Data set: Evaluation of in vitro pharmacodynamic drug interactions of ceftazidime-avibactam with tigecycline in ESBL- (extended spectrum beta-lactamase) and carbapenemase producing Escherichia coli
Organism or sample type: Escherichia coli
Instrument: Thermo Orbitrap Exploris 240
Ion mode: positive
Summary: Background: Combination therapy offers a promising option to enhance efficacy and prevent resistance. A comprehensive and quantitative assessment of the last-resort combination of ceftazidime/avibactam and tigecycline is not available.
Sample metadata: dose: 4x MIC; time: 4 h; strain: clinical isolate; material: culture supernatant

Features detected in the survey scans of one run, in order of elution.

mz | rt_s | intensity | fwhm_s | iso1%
663.3585 | 108 | 7.2e5 | 10 | -
74.0599 | 108 | 6.8e5 | 98 | -
175.1076 | 108 | 6.1e5 | 14 | -
224.1756 | 108 | 5.8e5 | 6 | -
90.0548 | 109 | 2.1e6 | 74 | -
427.2912 | 109 | 1.5e6 | 15 | -
158.0810 | 109 | 9.3e5 | 6 | -
176.0916 | 109 | 9.0e5 | 7 | -
615.3590 | 109 | 7.0e5 | 17 | -
516.3387 | 109 | 7.0e5 | 10 | -
156.1129 | 109 | 6.9e5 | 6 | -
268.1290 | 109 | 6.0e5 | 21 | -
360.1584 | 110 | 5.1e6 | 8 | 18
604.3366 | 110 | 2.2e6 | 8 | 31
120.0806 | 110 | 1.7e6 | 8 | -
192.1017 | 110 | 1.2e6 | 8 | -
483.2600 | 110 | 6.5e5 | 6 | -
638.3209 | 110 | 5.8e5 | 8 | -
227.0814 | 111 | 1.9e6 | 6 | -
179.1177 | 111 | 1.2e6 | 7 | -
602.2848 | 111 | 1.1e6 | 8 | 30
167.1178 | 111 | 1.0e6 | 12 | -
419.1809 | 111 | 1.6e6 | 9 | 22
122.0729 | 111 | 1.4e6 | 5 | -
272.1603 | 112 | 2.7e6 | 14 | 16
137.1072 | 112 | 2.7e6 | 6 | -
489.2736 | 112 | 1.8e6 | 6 | -
511.3315 | 112 | 5.6e5 | 21 | -
101.1072 | 113 | 1.9e6 | 6 | -
323.1387 | 113 | 1.8e6 | 6 | -
149.1072 | 113 | 1.5e6 | 6 | -
643.4379 | 113 | 1.3e6 | 14 | -
459.2597 | 113 | 1.3e6 | 31 | -
479.2626 | 113 | 1.1e6 | 13 | 22
756.5216 | 113 | 9.1e5 | 17 | 44
378.1485 | 113 | 8.6e5 | 6 | -
400.2551 | 113 | 8.6e5 | 9 | -
212.1028 | 113 | 8.1e5 | 6 | -
403.1497 | 113 | 7.6e5 | 17 | -
492.2896 | 113 | 7.2e5 | 26 | -
352.1322 | 113 | 7.1e5 | 7 | -
195.0762 | 114 | 1.4e6 | 6 | -
245.1775 | 114 | 1.3e6 | 14 | -
105.0697 | 115 | 4.4e6 | 6 | 9
122.0963 | 115 | 4.2e6 | 6 | -
302.1132 | 115 | 2.2e6 | 7 | 16
510.3281 | 115 | 1.6e6 | 32 | -
120.0806 | 115 | 1.5e6 | 4 | -
315.2104 | 115 | 7.8e5 | 26 | -
691.4495 | 115 | 7.3e5 | 7 | 48
564.3018 | 115 | 7.3e5 | 7 | -
320.1238 | 116 | 5.7e6 | 7 | 16
340.1864 | 116 | 4.6e6 | 15 | 18
199.1439 | 116 | 2.8e6 | 64 | 17
473.2754 | 116 | 2.5e6 | 13 | 28
463.2886 | 116 | 2.1e6 | 14 | -
487.3122 | 116 | 1.6e6 | 14 | 25
587.3837 | 116 | 9.5e5 | 10 | -
558.3491 | 116 | 5.8e5 | 16 | -
521.2963 | 116 | 5.6e5 | 14 | -
227.1025 | 117 | 4.0e6 | 7 | -
378.2385 | 117 | 1.0e6 | 8 | 27
785.5564 | 117 | 9.2e5 | 9 | 27
590.3293 | 117 | 8.0e5 | 12 | -
245.1494 | 118 | 4.6e6 | 15 | 14
584.3645 | 118 | 3.8e6 | 10 | 34
582.3122 | 118 | 1.0e6 | 10 | 32
175.0864 | 118 | 8.9e5 | 7 | -
471.2445 | 119 | 2.5e6 | 29 | 26
507.2422 | 119 | 8.8e5 | 9 | -
473.2965 | 119 | 8.7e5 | 12 | -
244.2018 | 119 | 6.8e5 | 6 | -
201.1595 | 119 | 6.0e5 | 7 | -
681.4170 | 120 | 1.0e6 | 10 | 32
344.2462 | 120 | 9.5e5 | 4 | -
305.1703 | 120 | 7.3e5 | 17 | -
355.1495 | 120 | 5.7e5 | 17 | -
120.0806 | 121 | 1.8e6 | 8 | -
440.1812 | 121 | 1.5e6 | 11 | 33
273.1266 | 122 | 1.0e6 | 10 | -
216.1422 | 122 | 8.0e5 | 14 | -
226.1185 | 122 | 6.0e5 | 7 | -
87.0996 | 122 | 5.9e5 | 26 | -
132.1017 | 123 | 6.2e6 | 37 | -
298.1757 | 123 | 1.2e6 | 9 | -
339.1661 | 123 | 7.8e5 | 11 | -
659.4693 | 124 | 5.1e6 | 12 | 34
344.2648 | 124 | 1.8e6 | 11 | -
323.1388 | 124 | 1.5e6 | 7 | 22
97.0759 | 124 | 1.1e6 | 7 | -
671.4693 | 124 | 5.2e6 | 11 | 37
382.2099 | 124 | 2.8e6 | 9 | 28
371.2073 | 124 | 5.7e5 | 14 | -
594.3966 | 125 | 6.7e6 | 11 | 35
366.2358 | 125 | 3.7e6 | 11 | 18
709.4824 | 125 | 3.3e6 | 7 | 47
293.1129 | 125 | 2.4e6 | 6 | 27
86.0948 | 125 | 2.3e6 | 13 | -
719.4692 | 125 | 1.4e6 | 9 | 55
76.3894 | 125 | 7.5e5 | 7 | -
86.0641 | 125 | 6.7e5 | 9 | -
585.4327 | 125 | 5.7e5 | 9 | 37
588.4321 | 126 | 5.2e6 | 11 | 35
574.4170 | 126 | 4.4e6 | 10 | 36
345.2513 | 126 | 2.7e6 | 9 | -
165.1021 | 126 | 1.5e6 | 11 | -
725.4565 | 126 | 8.9e5 | 5 | 33
679.4373 | 126 | 8.0e5 | 8 | 41
228.4185 | 126 | 7.6e5 | 10 | -
443.2496 | 126 | 7.1e5 | 21 | -
185.1647 | 127 | 3.1e6 | 12 | 11
573.4045 | 127 | 2.6e6 | 12 | -
314.1709 | 127 | 1.0e6 | 15 | -
130.0861 | 127 | 1.0e6 | 10 | -
470.2968 | 127 | 9.5e5 | 53 | -
212.1028 | 127 | 9.1e5 | 7 | -
606.3866 | 127 | 7.5e5 | 11 | 50
675.4637 | 127 | 6.6e5 | 11 | -
247.1109 | 127 | 6.4e5 | 13 | -
144.0653 | 127 | 6.2e5 | 7 | -
608.4005 | 127 | 5.9e5 | 10 | -
707.4667 | 128 | 1.6e6 | 7 | 31
170.0810 | 128 | 1.2e6 | 8 | -
326.2434 | 128 | 9.8e5 | 8 | -
269.1857 | 128 | 7.5e5 | 7 | -
419.1808 | 129 | 2.2e6 | 8 | 23
622.4163 | 129 | 1.4e6 | 13 | 34
231.1620 | 129 | 1.1e6 | 7 | -
135.0915 | 129 | 1.0e6 | 7 | -
714.4271 | 129 | 8.7e5 | 7 | -
346.1428 | 129 | 7.1e5 | 15 | -
183.1490 | 130 | 1.5e6 | 13 | -
277.1216 | 130 | 1.1e6 | 9 | -
392.1812 | 131 | 3.0e6 | 14 | 28
211.1439 | 131 | 2.6e6 | 23 | -
364.2201 | 131 | 1.6e6 | 11 | -
380.1943 | 131 | 1.2e6 | 12 | 21
705.4513 | 131 | 7.7e5 | 11 | -
76.0392 | 131 | 6.7e5 | 97 | -
279.1590 | 132 | 7.5e5 | 6 | -
365.2065 | 132 | 5.9e5 | 15 | -
343.2356 | 133 | 2.5e6 | 10 | -
456.2336 | 133 | 1.7e6 | 11 | 25
102.1024 | 133 | 1.4e6 | 5 | -
712.4114 | 133 | 1.3e6 | 10 | 46
120.0806 | 134 | 3.5e6 | 13 | 9
657.4534 | 134 | 3.4e6 | 11 | 35
592.3809 | 134 | 1.5e6 | 11 | 36
570.3850 | 134 | 1.5e6 | 8 | -
647.3751 | 134 | 1.0e6 | 7 | 28
279.1336 | 134 | 9.9e5 | 18 | -
231.1770 | 134 | 8.4e5 | 21 | -
342.2206 | 134 | 7.3e5 | 13 | -
369.2129 | 134 | 6.8e5 | 13 | -
289.1543 | 135 | 5.0e6 | 7 | 20
70.0638 | 135 | 2.7e6 | 13 | -
323.1385 | 135 | 8.4e5 | 6 | -
307.1107 | 135 | 6.3e5 | 6 | -
353.1704 | 135 | 6.2e5 | 19 | -
669.4533 | 136 | 4.1e6 | 12 | 34
649.3431 | 136 | 2.4e6 | 8 | 32
601.3434 | 136 | 2.1e6 | 21 | 46
408.2489 | 136 | 2.0e6 | 10 | 27
360.2125 | 136 | 2.0e6 | 83 | -
306.1444 | 136 | 1.5e6 | 11 | -
271.1650 | 136 | 1.4e6 | 9 | -
231.1623 | 136 | 1.2e6 | 11 | -
215.1025 | 136 | 1.0e6 | 15 | -
123.0915 | 136 | 8.8e5 | 14 | -
468.2336 | 136 | 8.1e5 | 10 | 22
280.1673 | 136 | 7.1e5 | 7 | -
780.5211 | 136 | 6.3e5 | 14 | 55
557.3330 | 136 | 6.0e5 | 7 | -
229.1468 | 136 | 5.9e5 | 14 | -
514.3229 | 137 | 2.0e6 | 33 | 26
482.2967 | 137 | 1.4e6 | 12 | 23
768.5213 | 137 | 1.2e6 | 9 | 46
219.0795 | 137 | 8.9e5 | 9 | -
303.1698 | 137 | 6.1e5 | 7 | -
571.3886 | 137 | 5.7e5 | 8 | -
146.0922 | 137 | 5.7e5 | 6 | -
289.1391 | 137 | 1.0e6 | 12 | -
224.0916 | 137 | 8.0e5 | 6 | -
300.1550 | 138 | 1.8e6 | 16 | 17
410.1707 | 138 | 1.1e6 | 8 | 30
231.1772 | 138 | 8.4e5 | 27 | -
229.1616 | 138 | 6.4e5 | 23 | -
377.1452 | 140 | 9.8e5 | 8 | -
539.2854 | 140 | 6.6e5 | 16 | -
599.3276 | 141 | 1.2e6 | 17 | -
231.1627 | 141 | 1.1e6 | 17 | -
251.1412 | 141 | 1.1e6 | 18 | -
403.1530 | 141 | 8.3e5 | 10 | -
337.2230 | 141 | 7.5e5 | 14 | -
139.0500 | 142 | 2.9e6 | 9 | -
534.2438 | 142 | 5.9e5 | 12 | -
245.1766 | 143 | 2.1e6 | 4 | -
374.2283 | 143 | 9.6e5 | 53 | -
677.4343 | 143 | 7.9e5 | 6 | 40
553.2284 | 143 | 6.5e5 | 8 | -
505.3015 | 144 | 6.3e6 | 11 | 33
277.1178 | 144 | 2.8e6 | 12 | 16
754.5058 | 144 | 1.7e6 | 12 | 54
698.3954 | 144 | 1.2e6 | 12 | -
303.1911 | 144 | 1.1e6 | 8 | -
378.2383 | 144 | 9.2e5 | 12 | 26
449.2730 | 144 | 8.9e5 | 12 | -
74.0963 | 144 | 7.5e5 | 8 | -
658.3992 | 144 | 7.4e5 | 15 | -
374.1706 | 144 | 6.3e5 | 13 | -
355.1760 | 144 | 6.1e5 | 7 | -
393.1629 | 144 | 5.7e5 | 13 | -
245.1964 | 145 | 1.8e6 | 21 | -
360.1945 | 145 | 1.3e6 | 11 | -
621.3233 | 145 | 1.0e6 | 20 | -
87.0996 | 145 | 1.0e6 | 9 | -
209.1283 | 145 | 9.8e5 | 16 | -
521.2964 | 145 | 9.6e5 | 9 | -
604.3332 | 145 | 8.9e5 | 11 | -
228.4165 | 145 | 8.2e5 | 49 | -
327.1910 | 145 | 6.7e5 | 22 | -
618.3486 | 145 | 6.2e5 | 9 | -
635.3269 | 145 | 5.8e5 | 9 | -
99.0915 | 146 | 5.6e6 | 5 | -
572.4010 | 146 | 3.2e6 | 10 | 31
306.1080 | 146 | 2.3e6 | 6 | -
550.2865 | 146 | 1.9e6 | 6 | 36
268.1037 | 146 | 1.7e6 | 7 | -
288.0976 | 146 | 1.7e6 | 5 | -
544.3334 | 146 | 1.2e6 | 13 | -
576.3958 | 147 | 8.4e5 | 12 | 29
525.3752 | 147 | 7.2e5 | 6 | -
246.1829 | 148 | 4.1e6 | 18 | -
61.2968 | 148 | 1.2e6 | 19 | -
323.1387 | 148 | 8.7e5 | 7 | -
505.2286 | 148 | 6.8e5 | 20 | -
590.3541 | 148 | 6.1e5 | 23 | -
199.1803 | 148 | 2.1e6 | 19 | -
489.3641 | 148 | 1.3e6 | 10 | 37
120.0806 | 148 | 1.3e6 | 8 | -
426.3070 | 148 | 6.1e5 | 6 | -
376.2227 | 149 | 3.1e6 | 12 | 25
560.4011 | 149 | 2.4e6 | 21 | 28
358.2081 | 149 | 1.6e6 | 7 | -
305.1492 | 149 | 1.5e6 | 9 | 16
245.2390 | 149 | 1.2e6 | 20 | -
245.1987 | 149 | 1.1e6 | 14 | -
245.1699 | 149 | 8.1e5 | 11 | -
562.3802 | 149 | 7.5e5 | 16 | -
153.1021 | 149 | 5.8e5 | 14 | -
245.1786 | 150 | 3.7e6 | 19 | -
537.3748 | 150 | 1.1e6 | 6 | -
657.3960 | 151 | 1.8e6 | 19 | -
574.4169 | 151 | 1.5e6 | 14 | 35
118.1225 | 152 | 1.6e6 | 7 | -
461.2730 | 152 | 1.5e6 | 13 | 25
89.0418 | 152 | 7.3e5 | 7 | -
445.3016 | 152 | 7.2e5 | 16 | -
435.2576 | 152 | 5.9e5 | 10 | -
227.1389 | 153 | 3.1e6 | 16 | 13
392.1925 | 153 | 1.7e6 | 6 | 24
558.3854 | 153 | 1.5e6 | 17 | -
658.4570 | 153 | 8.2e5 | 6 | -
659.4324 | 153 | 7.3e5 | 36 | -
477.2467 | 154 | 8.5e5 | 17 | 27
740.4905 | 155 | 2.0e6 | 13 | -
580.3818 | 155 | 7.9e5 | 7 | 38
137.0456 | 156 | 6.4e6 | 4 | -
268.1289 | 156 | 2.7e6 | 10 | 16
566.3654 | 156 | 9.7e5 | 19 | -
94.0650 | 156 | 8.4e5 | 6 | -
328.2091 | 156 | 7.4e5 | 7 | -
287.1598 | 157 | 1.7e6 | 37 | -
306.1081 | 157 | 1.1e6 | 6 | -
258.1444 | 157 | 7.4e5 | 18 | -
441.2977 | 158 | 2.5e6 | 23 | -
120.0806 | 158 | 1.3e6 | 7 | -
468.2446 | 158 | 1.2e6 | 13 | -
741.4936 | 158 | 1.0e6 | 12 | -
613.3431 | 158 | 8.1e5 | 12 | 48
498.3279 | 158 | 6.6e5 | 16 | -
251.0942 | 158 | 5.6e5 | 13 | -
766.5057 | 159 | 2.3e6 | 19 | 47
245.1790 | 159 | 1.9e6 | 7 | -
251.1413 | 159 | 1.6e6 | 26 | -
228.1705 | 159 | 1.3e6 | 13 | -
570.3486 | 159 | 6.6e5 | 22 | -
366.1785 | 160 | 9.9e5 | 14 | -
255.1700 | 160 | 8.9e5 | 15 | -
169.1334 | 160 | 8.4e5 | 14 | -
229.1466 | 160 | 7.2e5 | 20 | -
259.1108 | 160 | 6.8e5 | 12 | -
132.1017 | 160 | 5.5e6 | 14 | -
578.3655 | 160 | 2.9e6 | 25 | -
183.1126 | 160 | 1.8e6 | 18 | -
405.1653 | 160 | 1.6e6 | 13 | -
715.4223 | 160 | 1.2e6 | 17 | 38
385.2805 | 160 | 7.1e5 | 10 | 32
627.3701 | 160 | 6.0e5 | 16 | -
457.2287 | 161 | 2.2e6 | 15 | -
328.2125 | 161 | 1.3e6 | 18 | -
211.1076 | 161 | 6.0e5 | 9 | -
229.1181 | 162 | 5.9e6 | 14 | 10
293.1128 | 162 | 2.8e6 | 13 | 16
677.4199 | 162 | 6.6e5 | 10 | -
329.2200 | 163 | 2.2e6 | 15 | -
556.3697 | 163 | 2.2e6 | 31 | 30
251.1586 | 163 | 1.6e6 | 34 | -
579.3688 | 163 | 1.0e6 | 19 | -
403.1531 | 163 | 9.2e5 | 10 | 24
643.4378 | 164 | 2.9e6 | 36 | 39
231.1774 | 164 | 1.0e6 | 12 | -
696.3800 | 164 | 8.6e5 | 16 | 45
530.3177 | 164 | 7.6e5 | 9 | -
521.2235 | 165 | 8.5e5 | 8 | -
229.1485 | 165 | 7.1e5 | 7 | -
653.3855 | 165 | 7.1e5 | 16 | 47
328.2325 | 166 | 1.7e6 | 14 | -
251.1566 | 166 | 1.6e6 | 52 | -
166.0721 | 166 | 1.3e6 | 7 | -
76.0392 | 166 | 5.8e5 | 67 | -
254.1173 | 167 | 1.1e6 | 14 | -
619.3076 | 167 | 7.9e5 | 18 | 49
578.3178 | 167 | 7.4e5 | 11 | 41
326.1787 | 167 | 5.7e5 | 18 | -
599.3279 | 168 | 9.6e5 | 21 | 37
180.1493 | 168 | 5.7e5 | 6 | -
61.0395 | 169 | 1.6e6 | 6 | -
251.1413 | 169 | 1.6e6 | 17 | -
253.1572 | 169 | 1.5e6 | 32 | -
229.1471 | 169 | 9.9e5 | 20 | -
604.3331 | 169 | 5.7e5 | 9 | -
360.1952 | 170 | 5.2e6 | 14 | 22
325.1754 | 170 | 2.9e6 | 20 | -
326.1707 | 170 | 1.4e6 | 20 | -
647.3276 | 170 | 1.3e6 | 10 | 33
539.3179 | 170 | 1.1e6 | 16 | 26
245.1494 | 170 | 1.0e6 | 25 | -
594.3850 | 170 | 7.8e5 | 8 | -
687.4093 | 170 | 5.8e5 | 17 | -
749.4066 | 171 | 1.1e6 | 9 | 44
279.1800 | 171 | 1.0e6 | 7 | -
280.1673 | 171 | 7.2e5 | 6 | -
252.1473 | 172 | 3.1e6 | 35 | -
120.0806 | 172 | 1.8e6 | 11 | -
124.0391 | 172 | 1.5e6 | 18 | -
272.1391 | 172 | 5.6e5 | 12 | -
306.1081 | 173 | 2.0e6 | 6 | 28
156.1130 | 173 | 1.4e6 | 7 | -
288.0976 | 173 | 7.3e5 | 6 | -
247.1188 | 173 | 1.6e6 | 18 | -
378.2132 | 173 | 9.6e5 | 23 | -
104.1068 | 174 | 2.8e6 | 6 | -
701.4072 | 174 | 1.2e6 | 23 | -
493.2924 | 174 | 7.3e5 | 15 | -
132.1017 | 175 | 5.5e6 | 12 | -
558.3277 | 175 | 1.9e6 | 20 | 37
231.1621 | 175 | 1.2e6 | 5 | -
164.0705 | 175 | 7.0e5 | 11 | -
721.3868 | 176 | 1.6e6 | 15 | 39
741.4285 | 177 | 8.8e5 | 11 | -
183.1490 | 177 | 8.1e5 | 20 | -
597.3121 | 177 | 6.3e5 | 25 | 34
251.1432 | 178 | 1.3e6 | 4 | -
721.4484 | 178 | 1.0e6 | 10 | -
265.1467 | 178 | 8.9e5 | 8 | -
408.2490 | 179 | 6.8e6 | 13 | 23
240.1018 | 179 | 6.5e6 | 12 | 14
644.3756 | 179 | 1.9e6 | 9 | 40
209.1284 | 179 | 8.8e5 | 20 | -
362.2107 | 179 | 8.1e5 | 14 | -
350.2072 | 180 | 5.4e6 | 11 | 21
120.0807 | 180 | 3.3e6 | 15 | 11
130.0497 | 180 | 1.2e6 | 100 | -
699.3912 | 180 | 1.1e6 | 20 | 36
580.3700 | 180 | 7.7e5 | 14 | 52
206.1174 | 180 | 7.1e5 | 11 | -
633.3121 | 180 | 6.0e5 | 10 | 37
358.1429 | 180 | 6.0e5 | 20 | -
261.0902 | 181 | 3.6e6 | 18 | 12
622.3802 | 181 | 2.2e6 | 11 | 35
85.0759 | 181 | 1.4e6 | 9 | -
229.1474 | 181 | 1.0e6 | 13 | -
521.1729 | 181 | 8.4e5 | 12 | 28
219.1491 | 181 | 7.9e5 | 12 | -
719.4328 | 181 | 6.2e5 | 14 | -
624.3967 | 181 | 6.1e5 | 12 | 48
445.3018 | 182 | 2.5e6 | 13 | 25
245.1283 | 182 | 1.2e6 | 9 | -
735.3911 | 182 | 1.0e6 | 13 | 37
266.1508 | 182 | 6.4e5 | 11 | -
416.2153 | 182 | 6.0e5 | 11 | -
265.1638 | 183 | 9.8e5 | 11 | -
235.1439 | 183 | 9.5e5 | 10 | -
513.2678 | 183 | 9.2e5 | 12 | -
658.3789 | 183 | 6.8e5 | 7 | 38
285.1343 | 184 | 3.5e6 | 19 | 18
189.1021 | 184 | 8.0e5 | 6 | -
312.1915 | 184 | 7.0e5 | 45 | -
525.2702 | 185 | 3.1e6 | 15 | 25
